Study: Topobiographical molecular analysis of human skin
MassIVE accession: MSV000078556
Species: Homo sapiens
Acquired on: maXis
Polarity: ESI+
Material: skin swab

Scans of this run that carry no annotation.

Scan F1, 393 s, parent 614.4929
614.485: 100; 597.460: 25; 598.462: 15; 177.112: 12; 133.086: 12; 221.137: 11; 315.285: 7; 233.071: 7; 533.343: 7; 178.118: 5; 499.361: 4; 484.828: 4; 599.474: 4; 219.155: 3

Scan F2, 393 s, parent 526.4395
509.403: 100; 510.406: 34; 327.201: 20; 221.139: 17; 177.111: 13; 133.088: 12; 511.406: 11; 239.147: 10; 507.380: 8; 421.354: 8; 316.305: 7; 174.060: 7; 494.807: 7; 201.115: 6

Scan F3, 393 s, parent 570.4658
570.458: 100; 553.433: 50; 554.432: 25; 221.141: 20; 177.116: 15; 133.086: 15; 271.259: 14; 371.228: 10; 555.434: 9; 315.284: 8; 492.439: 6; 265.164: 6; 537.498: 6; 551.414: 6

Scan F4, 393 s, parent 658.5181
658.510: 100; 641.491: 40; 561.401: 35; 562.398: 18; 639.430: 10; 183.200: 8; 459.283: 8; 543.390: 7; 642.496: 7; 319.213: 6; 327.146: 6; 451.320: 6; 655.427: 6; 265.156: 6

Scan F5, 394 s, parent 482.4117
465.377: 100; 466.383: 41; 283.176: 39; 177.111: 16; 133.085: 13; 221.140: 11; 315.292: 10; 467.390: 10; 239.149: 10; 178.118: 9; 117.089: 7; 161.101: 7; 364.716: 7; 141.120: 6

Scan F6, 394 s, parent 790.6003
790.590: 100; 773.558: 13; 227.134: 8; 274.181: 8; 782.870: 8; 263.844: 8; 385.210: 8; 447.288: 8; 375.814: 7; 774.553: 7; 306.900: 7; 429.312: 7; 561.349: 7; 709.500: 7

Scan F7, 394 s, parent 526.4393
509.405: 100; 327.202: 62; 510.406: 39; 133.086: 20; 177.113: 16; 328.201: 14; 315.289: 13; 511.410: 11; 245.140: 10; 183.211: 10; 221.134: 10; 465.376: 9; 227.238: 9; 134.088: 7

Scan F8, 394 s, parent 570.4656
570.459: 100; 553.432: 57; 554.435: 27; 177.111: 10; 271.263: 10; 133.086: 9; 265.166: 8; 372.233: 7; 267.269: 6; 287.187: 5; 538.109: 5; 244.152: 5; 188.100: 5; 199.121: 5

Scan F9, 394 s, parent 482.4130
465.380: 100; 283.174: 44; 466.385: 33; 133.083: 20; 467.380: 19; 177.114: 19; 196.130: 11; 221.138: 10; 284.175: 7; 296.013: 7; 321.197: 7; 359.205: 7; 463.348: 7; 199.135: 7

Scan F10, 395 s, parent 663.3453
543.392: 100; 544.394: 95; 660.507: 93; 642.506: 71; 659.514: 71; 345.059: 68; 142.940: 63; 461.284: 61; 499.365: 61; 583.448: 59; 283.106: 53; 500.362: 51; 195.056: 49; 495.311: 47

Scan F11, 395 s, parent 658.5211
658.511: 100; 641.478: 37; 561.400: 14; 642.489: 9; 543.386: 8; 562.399: 8; 133.083: 7; 221.136: 7; 459.286: 6; 104.112: 5; 316.305: 5; 223.003: 4; 259.080: 4; 655.369: 4

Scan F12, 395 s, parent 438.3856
421.351: 100; 239.149: 37; 422.351: 23; 177.117: 11; 240.151: 8; 438.382: 7; 133.086: 7; 134.091: 6; 294.115: 5; 378.208: 5; 221.136: 5; 196.119: 5; 113.056: 4; 151.097: 4

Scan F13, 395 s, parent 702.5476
605.424: 100; 606.433: 40; 685.506: 39; 686.508: 28; 587.416: 16; 516.163: 12; 687.511: 12; 552.818: 11; 607.434: 11; 503.305: 11; 219.119: 11; 253.912: 11; 469.110: 10; 133.086: 10

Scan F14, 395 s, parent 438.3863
421.353: 100; 239.149: 60; 133.088: 24; 422.355: 19; 177.109: 12; 268.092: 8; 438.380: 8; 156.987: 8; 195.127: 8; 227.074: 8; 386.362: 8; 241.148: 7; 133.122: 7; 164.919: 7

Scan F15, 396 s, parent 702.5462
605.424: 100; 606.430: 49; 685.509: 23; 587.419: 18; 686.521: 16; 133.084: 14; 233.065: 11; 257.897: 9; 315.280: 9; 559.467: 9; 177.108: 8; 601.351: 8; 607.421: 8; 208.059: 8

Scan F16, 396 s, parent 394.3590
377.327: 100; 195.122: 52; 378.331: 44; 268.120: 14; 379.336: 12; 177.111: 11; 197.131: 11; 196.131: 10; 373.148: 10; 141.114: 10; 356.309: 9; 119.098: 9; 310.120: 9; 394.356: 9

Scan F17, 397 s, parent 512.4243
495.388: 100; 133.087: 47; 496.391: 32; 221.141: 30; 327.201: 23; 145.100: 18; 265.161: 17; 213.225: 17; 384.243: 16; 316.291: 15; 243.159: 14; 301.272: 14; 406.244: 13; 223.149: 12

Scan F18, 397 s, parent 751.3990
747.570: 100; 650.453: 64; 631.431: 59; 632.451: 55; 748.586: 46; 543.398: 41; 250.830: 36; 251.148: 34; 644.696: 34; 387.422: 32; 652.454: 32; 133.085: 30; 299.203: 29; 301.132: 29

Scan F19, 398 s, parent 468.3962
451.362: 100; 283.175: 42; 133.087: 38; 452.367: 32; 177.112: 25; 265.166: 13; 362.220: 13; 221.137: 11; 257.247: 10; 453.367: 9; 301.275: 9; 362.726: 8; 287.174: 6; 213.220: 5

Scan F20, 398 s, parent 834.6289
737.503: 100; 738.508: 42; 818.590: 39; 817.585: 29; 221.139: 23; 735.551: 20; 185.135: 17; 193.115: 17; 307.189: 17; 737.375: 17; 133.081: 16; 493.340: 16; 586.352: 16; 265.162: 15

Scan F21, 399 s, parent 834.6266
834.615: 100; 737.505: 14; 738.486: 9; 817.587: 7; 818.583: 7; 819.593: 4; 245.147: 4; 156.097: 3; 218.999: 3; 316.281: 3; 450.781: 3; 265.034: 3; 310.169: 3; 315.284: 3

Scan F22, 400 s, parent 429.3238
133.087: 100; 279.154: 79; 377.178: 67; 144.081: 63; 166.093: 63; 307.175: 63; 375.186: 58; 146.093: 56; 221.127: 54; 229.083: 54; 301.215: 54; 251.085: 51; 329.180: 51; 398.254: 51

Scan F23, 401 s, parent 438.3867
421.353: 100; 239.149: 48; 422.354: 29; 240.151: 16; 221.139: 12; 133.086: 12; 177.110: 9; 205.010: 7; 408.207: 7; 272.261: 7; 151.097: 7; 271.262: 7; 146.091: 6; 153.101: 6

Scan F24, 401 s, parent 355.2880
353.287: 100; 297.263: 77; 179.178: 74; 245.191: 74; 142.941: 71; 313.296: 71; 325.207: 71; 332.316: 68; 319.727: 64; 331.300: 64; 95.013: 61; 102.059: 61

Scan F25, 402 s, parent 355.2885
240.096: 100; 313.283: 100; 353.184: 93; 97.102: 77; 175.053: 77; 295.223: 77; 131.073: 73; 163.149: 70; 177.116: 70; 296.288: 70; 248.919: 67; 179.103: 63; 206.947: 63; 309.171: 63

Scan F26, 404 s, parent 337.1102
337.107: 100; 293.214: 12; 335.268: 9; 233.197: 8; 317.179: 8; 280.268: 7; 121.100: 7; 184.111: 7; 271.901: 7; 298.265: 7; 335.179: 7; 322.273: 5; 335.218: 5

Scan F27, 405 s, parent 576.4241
573.390: 100; 299.203: 41; 574.363: 41; 177.103: 37; 494.188: 37; 255.248: 36; 283.262: 34; 310.992: 34; 311.087: 34; 436.174: 34; 325.117: 33; 505.285: 33; 523.252: 33; 159.114: 31

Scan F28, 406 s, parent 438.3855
421.352: 100; 239.149: 82; 422.351: 32; 133.086: 24; 177.116: 14; 240.150: 13; 315.288: 7; 423.356: 6; 195.118: 5; 279.164: 5; 421.432: 5; 205.158: 5; 271.261: 5; 127.142: 5

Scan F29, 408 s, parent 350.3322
151.097: 100; 333.299: 28; 152.099: 18; 133.088: 16; 334.304: 14; 115.089: 8; 125.135: 6; 196.020: 6; 222.108: 6; 183.210: 6; 108.070: 5; 152.862: 5; 200.867: 5; 221.137: 5

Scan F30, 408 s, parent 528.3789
526.429: 100; 509.404: 35; 528.379: 14; 255.234: 13; 510.412: 11; 519.868: 11; 327.204: 10; 133.087: 8; 428.308: 8; 522.335: 8; 329.765: 7; 523.340: 7; 378.780: 6; 143.109: 6

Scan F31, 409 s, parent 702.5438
702.534: 100; 685.509: 18; 686.517: 9; 133.085: 9; 503.309: 9; 177.113: 6; 183.211: 4; 338.118: 4; 265.167: 4; 504.321: 3; 699.495: 3; 315.287: 3; 221.136: 3; 290.925: 3

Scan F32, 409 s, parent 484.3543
482.407: 100; 255.232: 60; 465.380: 33; 256.232: 30; 484.357: 29; 478.315: 25; 466.384: 25; 283.176: 20; 254.138: 14; 475.831: 14; 476.335: 12; 257.238: 8; 364.219: 7; 467.393: 7

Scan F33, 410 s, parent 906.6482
906.636: 100; 255.232: 76; 256.239: 27; 889.609: 11; 890.609: 7; 503.045: 6; 415.271: 5; 370.197: 5; 254.125: 5; 279.095: 5; 200.014: 5; 308.107: 5; 333.197: 5; 853.967: 5

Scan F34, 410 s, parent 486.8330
255.231: 100; 486.835: 60; 256.236: 44; 478.315: 41; 476.341: 32; 478.823: 32; 476.837: 29; 475.834: 27; 484.856: 25; 479.321: 21; 422.149: 20; 243.209: 19; 467.828: 19; 188.030: 18

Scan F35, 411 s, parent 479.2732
399.308: 100; 465.381: 75; 283.174: 54; 466.380: 17; 177.113: 15; 400.312: 13; 133.089: 11; 377.330: 10; 401.304: 10; 233.179: 8; 195.121: 8; 271.265: 8; 164.083: 7; 175.093: 7

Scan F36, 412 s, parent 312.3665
312.362: 100; 149.058: 16; 147.119: 9; 131.000: 7; 135.121: 7; 248.186: 7; 257.065: 6; 279.236: 6; 127.075: 6; 132.095: 6; 214.075: 6; 282.747: 6; 227.237: 5; 271.248: 5

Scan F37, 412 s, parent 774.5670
255.232: 100; 774.556: 95; 256.237: 19; 757.533: 16; 758.530: 8; 133.089: 8; 772.038: 7; 177.112: 6; 763.990: 6; 149.059: 6; 153.135: 6; 175.143: 6; 336.172: 6; 222.152: 6

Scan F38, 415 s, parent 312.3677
149.056: 100; 153.128: 89; 95.085: 82; 105.049: 82; 162.995: 71; 236.940: 71; 290.054: 71; 292.065: 71; 193.165: 68; 209.156: 68; 211.046: 68; 297.171: 68; 227.233: 54; 277.176: 54

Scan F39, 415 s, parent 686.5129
255.233: 100; 669.476: 44; 256.234: 32; 670.478: 30; 371.222: 21; 283.261: 20; 265.160: 18; 192.119: 15; 655.733: 15; 660.977: 14; 415.263: 13; 545.290: 13; 246.188: 13; 349.196: 13

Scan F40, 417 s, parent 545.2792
545.271: 100; 317.177: 26; 335.189: 15; 336.195: 14; 281.253: 11; 543.325: 10; 329.213: 9; 142.937: 9; 107.048: 8; 222.140: 8; 307.266: 8; 127.032: 7; 133.026: 7; 343.240: 7

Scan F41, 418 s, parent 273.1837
230.220: 100; 273.181: 71; 229.217: 24; 231.223: 17; 248.226: 15; 95.085: 14; 212.212: 12; 221.045: 10; 153.132: 10; 116.078: 9; 175.095: 9; 156.144: 8; 187.148: 8; 221.193: 8

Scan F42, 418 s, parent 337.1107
335.246: 100; 335.181: 72; 121.102: 67; 179.982: 61; 186.058: 59; 292.232: 59; 109.029: 56; 152.101: 54; 166.096: 51; 177.129: 51; 255.120: 51; 154.093: 49; 292.195: 49; 300.870: 49

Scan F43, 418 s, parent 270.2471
229.216: 100; 247.226: 27; 230.219: 19; 211.205: 15; 103.075: 8; 248.227: 5; 123.116: 5; 191.176: 4; 117.094: 4; 109.099: 3; 209.189: 3; 231.221: 3; 93.071: 3; 95.082: 3

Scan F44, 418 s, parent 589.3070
589.300: 100; 569.374: 44; 551.360: 36; 282.127: 27; 469.351: 22; 546.354: 21; 301.144: 15; 528.343: 13; 303.183: 13; 371.301: 13; 239.086: 11; 587.401: 10; 280.128: 10; 421.278: 10

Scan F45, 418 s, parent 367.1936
365.137: 100; 339.171: 36; 365.272: 20; 321.156: 19; 303.146: 17; 174.987: 13; 305.139: 11; 323.153: 11; 286.136: 11; 241.148: 9; 341.154: 9; 365.209: 9; 285.137: 9; 279.054: 8

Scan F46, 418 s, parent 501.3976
273.182: 100; 274.184: 13; 175.132: 13; 499.355: 12; 281.265: 11; 178.102: 11; 299.107: 10; 308.183: 10; 189.113: 9; 231.085: 9; 275.187: 9; 421.178: 9; 374.100: 8; 209.075: 8

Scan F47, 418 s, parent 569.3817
487.359: 100; 488.363: 27; 553.431: 16; 554.441: 14; 551.360: 11; 546.358: 10; 281.246: 9; 371.236: 8; 489.372: 8; 221.134: 7; 315.285: 7; 282.124: 7; 284.135: 7; 265.162: 7

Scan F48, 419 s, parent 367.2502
365.136: 100; 367.246: 51; 365.256: 9; 321.160: 8; 287.126: 7; 339.193: 7; 303.148: 7; 344.176: 7; 322.158: 5; 339.165: 5; 171.005: 5; 268.157: 5; 126.977: 5; 159.978: 5

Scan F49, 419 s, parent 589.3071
469.351: 100; 282.129: 89; 546.353: 80; 319.155: 74; 142.937: 72; 303.181: 69; 510.331: 67; 509.350: 65; 170.005: 56; 301.137: 54; 587.354: 54; 510.435: 50; 569.370: 50; 398.294: 48

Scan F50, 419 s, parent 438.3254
438.320: 100; 239.148: 29; 421.352: 25; 133.090: 9; 422.359: 7; 134.090: 6; 151.103: 6; 247.097: 6; 97.063: 6; 282.252: 6; 105.070: 5; 279.237: 5; 285.172: 5; 368.253: 5

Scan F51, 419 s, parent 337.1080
337.104: 100; 239.238: 9; 317.204: 8; 237.222: 7; 335.186: 7

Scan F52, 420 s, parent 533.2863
433.154: 100; 434.159: 60; 269.250: 40; 531.383: 37; 447.160: 26; 419.152: 25; 405.139: 24; 477.211: 24; 448.171: 18; 420.155: 16; 489.218: 14; 327.147: 12; 406.145: 12; 530.354: 12

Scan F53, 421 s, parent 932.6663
932.652: 100; 281.245: 23; 824.605: 10; 293.224: 10; 316.818: 10; 109.105: 9; 281.074: 9; 915.643: 9; 219.214: 8; 929.588: 8; 96.092: 8; 564.264: 8; 622.300: 8; 121.102: 8

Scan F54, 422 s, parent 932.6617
932.653: 100; 281.246: 21; 282.252: 6; 915.632: 6; 163.147: 5; 219.214: 5; 916.616: 5; 369.292: 4; 137.137: 4; 151.146: 4; 675.878: 4; 917.806: 4; 135.126: 4; 311.259: 4

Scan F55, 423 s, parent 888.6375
888.630: 100; 281.248: 30; 871.598: 13; 99.077: 5; 113.057: 5; 715.135: 5; 808.850: 5; 872.605: 5; 189.045: 5; 307.263: 5; 459.344: 5; 685.391: 5; 121.105: 4; 211.095: 4

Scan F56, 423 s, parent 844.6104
844.599: 100; 281.249: 30; 595.347: 18; 828.574: 17; 282.247: 15; 827.562: 13; 830.576: 10; 219.214: 9; 97.106: 8; 265.165: 8; 121.100: 8; 217.146: 7; 89.059: 7; 477.293: 7

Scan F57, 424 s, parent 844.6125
281.248: 100; 827.594: 65; 747.556: 33; 751.515: 31; 828.557: 28; 386.398: 27; 133.090: 27; 282.246: 23; 235.162: 22; 829.569: 22; 111.084: 18; 123.121: 18; 237.221: 18; 413.328: 18

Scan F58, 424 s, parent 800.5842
281.248: 100; 282.248: 72; 707.482: 46; 141.090: 26; 213.187: 26; 783.542: 25; 93.069: 23; 95.081: 20; 109.104: 19; 121.101: 19; 133.086: 19; 241.083: 19; 327.200: 19; 363.767: 19

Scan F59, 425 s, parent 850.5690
751.536: 100; 752.522: 100; 846.517: 82; 327.304: 76; 238.080: 70; 311.171: 70; 386.402: 70; 413.094: 67; 377.249: 64; 444.337: 64; 784.835: 61; 823.452: 61; 241.160: 58; 299.262: 58

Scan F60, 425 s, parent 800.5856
800.574: 100; 281.250: 50; 783.545: 17; 784.565: 16; 121.099: 13; 707.489: 12; 282.256: 11; 213.190: 10; 702.537: 7; 137.134: 7; 279.234: 7; 155.110: 6; 212.131: 6; 785.540: 6

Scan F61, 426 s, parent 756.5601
739.512: 100; 281.247: 93; 740.509: 57; 121.100: 55; 95.089: 47; 117.095: 45; 634.825: 45; 135.119: 41; 221.132: 41; 663.465: 41; 307.261: 40; 141.107: 38; 186.140: 36; 325.268: 36

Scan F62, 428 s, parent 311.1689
161.096: 100; 135.044: 62; 146.071: 47; 125.063: 45; 203.107: 45; 255.105: 40; 118.078: 34; 162.095: 31; 136.051: 29; 309.207: 29; 175.021: 28; 135.079: 27; 110.975: 24; 293.256: 24

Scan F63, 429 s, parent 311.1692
161.097: 100; 135.044: 35; 146.070: 24; 162.102: 21; 256.106: 17; 118.078: 17; 203.106: 16; 177.057: 14; 309.138: 12; 175.095: 11; 217.085: 11; 109.102: 11; 220.224: 11; 293.176: 11

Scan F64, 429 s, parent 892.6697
892.657: 100; 875.620: 15; 876.629: 11; 242.149: 10; 809.997: 10; 114.107: 9; 276.979: 9; 718.707: 9; 270.833: 8; 412.411: 8; 427.197: 8; 593.348: 8; 830.306: 8; 851.981: 8

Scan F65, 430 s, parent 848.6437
831.600: 100; 832.591: 76; 445.205: 60; 152.118: 50; 133.083: 48; 291.183: 44; 297.928: 44; 495.355: 44; 561.745: 44; 239.142: 42; 451.338: 42; 493.362: 42; 517.347: 42; 532.318: 42

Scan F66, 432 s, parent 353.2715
353.266: 100; 313.178: 13; 196.021: 10; 217.040: 9; 311.155: 9; 274.161: 7; 155.023: 7; 156.047: 7; 214.029: 7; 311.189: 7; 149.134: 6; 167.012: 6; 227.119: 6; 273.111: 6

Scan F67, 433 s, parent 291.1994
161.060: 100; 179.070: 47; 133.064: 17; 118.041: 13; 180.073: 8; 162.063: 7; 103.055: 6; 134.066: 5; 178.065: 4; 275.162: 3; 115.077: 2; 90.047: 2; 116.054: 2; 94.035: 2

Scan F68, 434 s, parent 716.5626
716.552: 100; 699.530: 17; 503.302: 9; 133.085: 8; 700.522: 7; 309.194: 4; 701.534: 4; 329.302: 4; 353.211: 4; 117.095: 4; 265.162: 4; 178.091: 4; 177.124: 3; 713.382: 3

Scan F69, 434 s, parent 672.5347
656.496: 100; 655.494: 95; 670.462: 34; 133.087: 33; 221.137: 31; 177.109: 29; 309.187: 27; 657.502: 27; 206.156: 26; 117.089: 23; 232.981: 23; 285.278: 23; 211.134: 22; 327.200: 22

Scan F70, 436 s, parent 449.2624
369.298: 100; 370.298: 27; 239.150: 8; 349.318: 7; 107.085: 6; 174.115: 6; 323.227: 6; 447.298: 6; 133.088: 6; 161.147: 6; 162.908: 6; 199.025: 6; 280.015: 6; 153.101: 5

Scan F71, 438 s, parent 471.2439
392.382: 100; 142.941: 98; 469.336: 84; 384.191: 78; 107.967: 73; 455.349: 62; 231.216: 58; 469.442: 58; 107.087: 56; 123.042: 56; 399.382: 53; 245.143: 51; 355.214: 51; 105.066: 49

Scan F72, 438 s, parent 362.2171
250.087: 100; 232.075: 74; 163.075: 48; 204.081: 42; 105.032: 29; 177.070: 22; 203.073: 21; 233.077: 21; 251.092: 14; 317.199: 13; 164.081: 12; 178.076: 12; 337.209: 9; 299.194: 9

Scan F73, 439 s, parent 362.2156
163.075: 100; 250.088: 87; 232.076: 76; 105.033: 56; 251.089: 27; 319.195: 25; 203.074: 22; 337.204: 21; 164.078: 19; 204.080: 19; 243.089: 16; 157.029: 14; 178.073: 14; 104.998: 13

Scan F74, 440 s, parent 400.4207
400.415: 100; 382.404: 68; 383.408: 21; 338.380: 8; 337.202: 7; 365.396: 6; 194.982: 5; 261.129: 5; 191.992: 5; 279.350: 5; 363.174: 5; 107.048: 5; 340.157: 4; 340.208: 4

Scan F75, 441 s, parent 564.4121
283.265: 100; 564.404: 85; 555.894: 31; 284.262: 19; 556.401: 18; 558.361: 16; 556.892: 12; 155.102: 11; 562.438: 11; 295.097: 10; 510.246: 10; 558.870: 9; 276.156: 8; 525.313: 8

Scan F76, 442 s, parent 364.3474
151.096: 100; 347.317: 52; 133.086: 37; 348.321: 32; 244.099: 17; 107.070: 14; 97.102: 14; 199.025: 13; 320.196: 12; 303.292: 11; 349.323: 11; 325.205: 11; 243.093: 10; 285.280: 10

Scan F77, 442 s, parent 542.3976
283.265: 100; 284.270: 41; 533.876: 27; 133.087: 18; 534.375: 17; 536.850: 15; 534.882: 14; 536.358: 12; 159.119: 12; 501.356: 12; 285.251: 11; 540.440: 10; 299.279: 9; 252.176: 8

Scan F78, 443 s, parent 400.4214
382.403: 100; 383.409: 28; 398.200: 15; 384.413: 14; 364.396: 13; 107.089: 10; 397.200: 10; 125.128: 9; 367.325: 9; 273.911: 8; 352.400: 8; 365.377: 8; 109.100: 8; 331.692: 8

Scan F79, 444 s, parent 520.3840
283.263: 100; 520.379: 90; 511.857: 58; 284.266: 37; 514.338: 30; 517.338: 19; 512.367: 16; 133.083: 14; 329.188: 8; 348.773: 8; 507.496: 8; 296.201: 8; 492.461: 8; 493.914: 8

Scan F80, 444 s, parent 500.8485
283.264: 100; 500.845: 38; 492.327: 26; 498.361: 22; 498.865: 21; 490.355: 20; 284.268: 16; 489.845: 14; 492.833: 10; 490.850: 9; 351.239: 8; 153.017: 7; 146.093: 7; 419.320: 6

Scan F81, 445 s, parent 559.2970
559.289: 100; 479.329: 11; 309.275: 10; 142.938: 9; 151.039: 8; 480.428: 8; 539.410: 8; 481.430: 7; 557.406: 7; 350.267: 7; 146.112: 6; 257.004: 6; 332.192: 6; 521.334: 6

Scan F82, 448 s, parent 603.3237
603.316: 100; 309.278: 19; 483.374: 18; 319.195: 11; 243.118: 11; 334.155: 11; 188.106: 9; 254.134: 9; 601.483: 9; 219.016: 8; 296.188: 8; 310.285: 8; 335.158: 7; 594.884: 7

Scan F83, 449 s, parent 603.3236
603.315: 100; 524.451: 13; 325.211: 9; 309.284: 8; 352.168: 7; 483.364: 7; 525.464: 6; 601.448: 6; 301.212: 6; 316.164: 5; 523.348: 5; 239.079: 5; 95.085: 5; 133.085: 5

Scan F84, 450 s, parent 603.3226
524.443: 100; 265.101: 56; 435.304: 49; 483.365: 44; 239.087: 43; 484.366: 40; 523.351: 40; 525.466: 38; 601.302: 38; 142.942: 35; 597.292: 35; 171.176: 33; 601.393: 33; 192.138: 31

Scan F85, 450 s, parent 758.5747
283.263: 100; 284.263: 12; 285.268: 10; 742.523: 7; 741.539: 6; 264.209: 5; 103.054: 4; 338.717: 4; 283.218: 4; 723.603: 4; 754.670: 4; 756.039: 4; 335.225: 4; 486.295: 4

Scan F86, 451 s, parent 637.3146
337.026: 100; 581.244: 80; 147.116: 58; 239.046: 41; 151.018: 38; 227.043: 34; 582.237: 33; 583.254: 32; 393.097: 29; 179.117: 24; 141.067: 23; 298.159: 23; 589.915: 23; 324.157: 22

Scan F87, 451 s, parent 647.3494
527.394: 100; 528.393: 47; 142.937: 34; 239.086: 29; 309.132: 22; 279.231: 21; 337.108: 19; 568.409: 19; 133.086: 17; 567.387: 17; 141.932: 15; 221.072: 15; 239.139: 15; 384.218: 15

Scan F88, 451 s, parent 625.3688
545.403: 100; 546.403: 39; 547.402: 14; 482.357: 9; 107.087: 8; 263.183: 8; 347.260: 8; 414.267: 8; 206.093: 7; 218.099: 7; 293.181: 7; 374.139: 7; 377.315: 7; 502.403: 7

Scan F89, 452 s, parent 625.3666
545.404: 100; 546.405: 16; 547.401: 12; 501.386: 8; 98.070: 8; 622.369: 6; 175.132: 6; 265.212: 6; 289.171: 6; 159.119: 6; 227.123: 6; 317.247: 6; 364.781: 6; 253.127: 5

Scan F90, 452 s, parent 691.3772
691.369: 100; 571.420: 29; 572.422: 15; 527.380: 7; 603.318: 7; 239.088: 7; 190.110: 6; 177.116: 6; 219.176: 5; 689.453: 5; 288.198: 5; 115.073: 5; 169.123: 5; 501.361: 5

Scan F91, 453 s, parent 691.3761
691.367: 100; 571.419: 20; 572.420: 10; 239.084: 6; 590.436: 5; 591.423: 4; 195.057: 4; 365.138: 4; 265.107: 4; 589.434: 3; 451.372: 3; 366.138: 3; 688.493: 3; 140.081: 3
